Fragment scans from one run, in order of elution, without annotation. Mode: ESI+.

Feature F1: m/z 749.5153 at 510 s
mz=689.521 | intensity=2.20 / mz=690.523 | intensity=0.98 / mz=749.518 | intensity=100.00

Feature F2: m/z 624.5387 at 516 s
mz=87.054 | intensity=16.93 / mz=177.112 | intensity=15.75 / mz=221.139 | intensity=10.24 / mz=297.306 | intensity=11.81 / mz=371.227 | intensity=16.93 / mz=535.457 | intensity=10.83 / mz=558.438 | intensity=14.37 / mz=618.560 | intensity=4.33 / mz=624.540 | intensity=100.00

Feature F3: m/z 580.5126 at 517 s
mz=183.214 | intensity=1.15 / mz=253.287 | intensity=1.35 / mz=297.322 | intensity=1.37 / mz=298.345 | intensity=4.69 / mz=324.361 | intensity=1.37 / mz=326.377 | intensity=4.28 / mz=328.207 | intensity=1.61 / mz=352.402 | intensity=1.15 / mz=388.898 | intensity=1.03 / mz=577.634 | intensity=2.31 / mz=578.657 | intensity=100.00 / mz=578.748 | intensity=1.44 / mz=580.511 | intensity=18.49

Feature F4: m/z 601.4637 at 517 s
mz=600.633 | intensity=3.50 / mz=601.124 | intensity=1.71 / mz=601.267 | intensity=1.56 / mz=601.466 | intensity=100.00 / mz=601.675 | intensity=2.01

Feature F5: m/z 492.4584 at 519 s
mz=89.058 | intensity=78.04 / mz=126.157 | intensity=100.00 / mz=200.154 | intensity=65.88 / mz=270.302 | intensity=69.53 / mz=379.782 | intensity=60.98 / mz=481.540 | intensity=95.15

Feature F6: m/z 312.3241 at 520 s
mz=85.102 | intensity=5.33 / mz=312.326 | intensity=100.00

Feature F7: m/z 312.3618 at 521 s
mz=271.235 | intensity=22.50 / mz=310.055 | intensity=7.94 / mz=310.247 | intensity=18.71 / mz=312.362 | intensity=100.00

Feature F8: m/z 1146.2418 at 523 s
mz=298.346 | intensity=1.39 / mz=313.303 | intensity=1.77 / mz=550.631 | intensity=100.00 / mz=551.636 | intensity=50.29 / mz=551.869 | intensity=2.25 / mz=552.637 | intensity=13.33 / mz=552.736 | intensity=1.30 / mz=847.119 | intensity=1.16 / mz=1146.236 | intensity=7.31

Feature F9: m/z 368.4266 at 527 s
mz=228.117 | intensity=9.72 / mz=366.251 | intensity=12.84 / mz=368.428 | intensity=100.00

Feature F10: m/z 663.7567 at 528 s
mz=354.411 | intensity=12.01 / mz=550.628 | intensity=11.06 / mz=551.658 | intensity=2.38 / mz=583.719 | intensity=6.18 / mz=660.513 | intensity=7.85 / mz=661.519 | intensity=8.80 / mz=663.755 | intensity=100.00

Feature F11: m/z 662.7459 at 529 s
mz=352.404 | intensity=4.91 / mz=354.415 | intensity=6.62 / mz=397.819 | intensity=3.79 / mz=590.403 | intensity=4.24 / mz=625.758 | intensity=1.49 / mz=628.010 | intensity=1.56 / mz=659.502 | intensity=13.77 / mz=660.498 | intensity=6.03 / mz=662.750 | intensity=100.00

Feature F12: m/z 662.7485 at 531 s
mz=354.413 | intensity=3.86 / mz=601.478 | intensity=2.91 / mz=622.884 | intensity=6.62 / mz=625.569 | intensity=5.24 / mz=647.740 | intensity=4.29 / mz=657.388 | intensity=3.64 / mz=659.102 | intensity=2.84 / mz=660.505 | intensity=2.55 / mz=662.753 | intensity=100.00

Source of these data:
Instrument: maXis
Preparation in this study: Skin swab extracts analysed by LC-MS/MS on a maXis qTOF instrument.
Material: Aveeno body product (lotion)
Run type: standard
Title: skin swabs
